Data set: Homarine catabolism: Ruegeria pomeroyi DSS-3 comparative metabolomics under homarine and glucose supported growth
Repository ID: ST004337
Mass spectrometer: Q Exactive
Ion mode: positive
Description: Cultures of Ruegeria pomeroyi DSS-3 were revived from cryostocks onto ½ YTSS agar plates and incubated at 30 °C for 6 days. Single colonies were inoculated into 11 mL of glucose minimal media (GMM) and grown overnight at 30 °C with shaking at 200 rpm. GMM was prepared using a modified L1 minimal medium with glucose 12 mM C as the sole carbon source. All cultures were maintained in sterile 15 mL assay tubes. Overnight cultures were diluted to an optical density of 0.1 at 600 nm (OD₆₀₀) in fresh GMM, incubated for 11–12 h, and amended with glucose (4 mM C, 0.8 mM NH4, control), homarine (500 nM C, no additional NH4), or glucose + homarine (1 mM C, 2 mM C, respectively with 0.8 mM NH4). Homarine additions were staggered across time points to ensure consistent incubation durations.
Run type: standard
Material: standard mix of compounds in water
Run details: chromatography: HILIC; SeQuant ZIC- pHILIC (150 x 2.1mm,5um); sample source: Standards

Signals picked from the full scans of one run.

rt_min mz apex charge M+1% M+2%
10.36 226.159 2.3e4 - - -
10.36 386.966 2.3e4 - - -
10.37 166.071 3.0e4 - - -
10.37 299.970 2.6e4 - - -
10.37 211.169 2.5e4 - - -
10.37 142.123 2.0e4 - - -
10.37 183.028 2.0e4 - - -
10.39 131.082 1.4e5 - - -
10.39 91.055 3.7e4 - - -
10.39 89.108 2.6e4 - - -
10.39 272.142 2.4e4 - - -
10.39 108.057 2.1e4 - - -
10.40 151.008 4.4e4 - - -
10.40 261.121 4.4e4 - - -
10.40 326.907 4.1e4 - - -
10.40 93.045 2.7e4 - - -
10.42 120.048 1.5e5 - - -
10.42 536.165 3.8e4 - - -
10.42 191.111 3.5e4 - - -
10.42 66.035 2.9e4 - - -
10.43 92.060 4.4e4 - - -
10.43 106.053 3.4e4 - - -
10.43 168.032 3.1e4 - - -
10.43 87.092 3.0e4 - - -
10.43 63.998 2.5e4 - - -
10.43 208.170 2.3e4 - - -
10.43 136.087 1.8e4 - - -
10.45 194.078 7.4e4 - - -
10.45 235.104 4.3e4 - - -
10.45 80.021 3.7e4 - - -
10.45 164.136 2.7e4 - - -
10.47 62.982 7.6e4 - - -
10.47 150.561 5.2e4 - - -
10.47 151.526 5.0e4 - - -
10.47 339.264 4.5e4 - - -
10.47 125.108 3.7e4 - - -
10.47 78.956 3.0e4 - - -
10.47 154.045 2.4e4 - - -
10.48 263.099 1.3e5 - - -
10.48 309.042 4.1e4 - - -
10.48 256.264 3.6e4 - - -
10.50 92.071 9.6e4 - - -
10.50 222.113 4.0e4 - - -
10.50 134.019 3.7e4 - - -
10.50 123.008 2.5e4 - - -
10.50 514.224 2.0e4 - - -
10.51 198.124 7.6e4 - - -
10.51 246.095 5.8e4 - - -
10.51 94.546 5.7e4 - - -
10.51 192.009 4.8e4 - - -
10.51 316.085 4.5e4 - - -
10.51 144.927 4.2e4 - - -
10.51 120.091 4.0e4 - - -
10.51 336.326 3.9e4 - - -
10.51 175.123 3.9e4 - - -
10.51 275.091 3.6e4 - - -
10.51 323.025 3.4e4 - - -
10.51 274.274 3.4e4 - - -
10.51 120.066 3.1e4 - - -
10.51 109.102 2.8e4 - - -
10.51 416.143 2.8e4 - - -
10.51 199.169 2.7e4 - - -
10.51 154.134 2.6e4 - - -
10.51 256.227 2.6e4 - - -
10.51 126.055 2.5e4 - - -
10.51 213.094 2.2e4 - - -
10.51 173.129 1.9e4 - - -
10.53 245.048 1.2e5 - - -
10.53 221.042 1.1e5 - - -
10.53 193.044 5.8e4 - - -
10.53 267.030 4.2e4 - - -
10.54 227.050 5.0e4 - - -
10.54 294.103 4.8e4 - - -
10.54 387.147 4.4e4 - - -
10.56 105.074 1.1e5 1 14 -
10.56 387.135 3.8e4 - - -
10.56 329.280 2.7e4 - - -
10.56 179.162 2.1e4 - - -
10.56 243.207 1.8e4 - - -
10.57 283.046 2.7e4 - - -
10.57 206.103 2.0e4 - - -
10.59 140.082 1.5e5 - - -
10.59 128.082 1.5e5 - - -
10.59 103.051 1.5e5 - - -
10.59 76.076 1.5e5 - - -
10.59 88.051 1.3e5 - - -
10.59 100.051 1.2e5 - - -
10.59 146.092 1.2e5 - - -
10.59 84.056 1.2e5 - - -
10.59 111.092 1.0e5 - - -
10.59 156.077 1.0e5 - - -
10.59 129.066 1.0e5 - - -
10.59 126.103 1.0e5 - - -
10.59 127.087 9.1e4 - - -
10.59 145.097 8.8e4 - - -
10.59 100.040 8.7e4 - - -
10.59 152.057 8.7e4 - - -
10.59 125.082 8.6e4 - - -
10.59 130.061 8.0e4 - - -
10.59 154.098 7.4e4 - - -
10.59 85.040 7.1e4 - - -
10.59 99.092 6.9e4 - - -
10.59 100.087 6.9e4 - - -
10.59 122.072 6.7e4 - - -
10.59 113.046 6.6e4 - - -
10.59 170.092 6.5e4 - - -
10.59 159.076 6.4e4 - - -
10.59 115.050 5.7e4 - - -
10.59 133.061 5.6e4 - - -
10.59 119.082 5.4e4 - - -
10.59 72.045 4.7e4 - - -
10.59 141.066 4.5e4 - - -
10.59 127.050 4.1e4 - - -
10.59 136.087 4.1e4 - - -
10.59 157.097 4.0e4 - - -
10.59 183.087 3.6e4 - - -
10.59 108.057 3.5e4 - - -
10.59 152.082 3.3e4 - - -
10.59 262.060 3.1e4 - - -
10.59 179.035 3.0e4 - - -
10.59 245.096 2.8e4 - - -
10.59 160.097 2.7e4 - - -
10.59 176.092 2.4e4 - - -
10.59 159.113 2.1e4 - - -
10.59 170.129 2.0e4 - - -
10.59 158.081 1.8e4 - - -
10.60 106.053 2.4e4 - - -
10.60 246.050 2.0e4 - - -
10.62 401.114 2.7e4 - - -
10.63 185.129 1.9e4 - - -
10.67 241.029 9.8e4 - - -
10.68 105.070 8.3e4 - - -
10.68 281.010 3.3e4 - - -
10.68 257.003 1.9e4 - - -
10.68 278.072 1.8e4 - - -
10.70 152.107 1.8e4 - - -
10.72 260.062 3.4e4 - - -
10.72 487.139 1.8e4 - - -
10.73 221.024 2.4e4 - - -
10.73 161.999 2.3e4 - - -
10.75 198.950 2.0e4 - - -
10.75 263.011 1.9e4 - - -
10.76 282.043 6.8e4 - - -
10.76 299.943 3.1e4 - - -
10.78 219.048 4.1e4 - - -
10.78 167.107 1.8e4 - - -
10.81 300.977 4.0e4 - - -
10.83 316.188 4.3e4 - - -
10.86 295.060 5.1e4 - - -
10.88 162.984 1.8e4 - - -
10.95 396.042 2.7e4 - - -
10.95 374.060 2.4e4 - - -
10.95 300.035 1.9e4 - - -
10.96 217.994 4.5e4 - - -
10.96 215.970 3.5e4 - - -
10.96 157.032 2.8e4 - - -
10.98 260.055 1.4e5 1 14 20
10.98 173.059 8.5e4 - - -
10.98 219.041 7.7e4 - - -
10.98 311.058 6.9e4 - - -
10.98 193.988 5.5e4 - - -
10.98 239.976 5.4e4 - - -
10.98 259.021 5.4e4 - - -
10.98 355.009 4.8e4 - - -
10.98 333.040 4.7e4 - - -
10.98 355.021 2.2e4 - - -
10.98 124.076 2.0e4 - - -
10.99 138.022 1.1e5 - - -
10.99 376.991 2.2e4 - - -
10.99 197.059 2.0e4 - - -
11.01 219.028 1.0e5 - - -
11.01 276.033 3.5e4 - - -
11.01 299.001 3.3e4 - - -
11.01 180.010 2.3e4 - - -
11.01 259.008 2.3e4 - - -
11.03 105.074 9.9e4 - - -
11.03 333.027 2.8e4 - - -
11.03 360.181 2.0e4 - - -
11.03 221.978 2.0e4 - - -
11.04 241.010 2.7e4 - - -
11.04 235.006 2.0e4 - - -
11.04 149.060 1.9e4 - - -
11.06 106.053 2.6e4 - - -
11.11 448.030 3.0e4 - - -
11.11 819.141 2.1e4 - - -
11.14 303.086 2.2e4 - - -
11.14 155.982 2.1e4 - - -
11.14 126.041 1.9e4 - - -
11.14 228.232 1.8e4 - - -
11.15 110.072 1.5e5 - - -
11.15 111.092 1.5e5 - - -
11.15 126.066 1.4e5 - - -
11.15 124.087 1.4e5 - - -
11.15 117.066 1.4e5 - - -
11.15 122.072 1.1e5 - - -
11.15 162.076 1.1e5 - - -
11.15 131.082 1.1e5 - - -
11.15 100.051 1.1e5 - - -
11.15 138.055 1.0e5 - - -
11.15 103.087 9.9e4 - - -
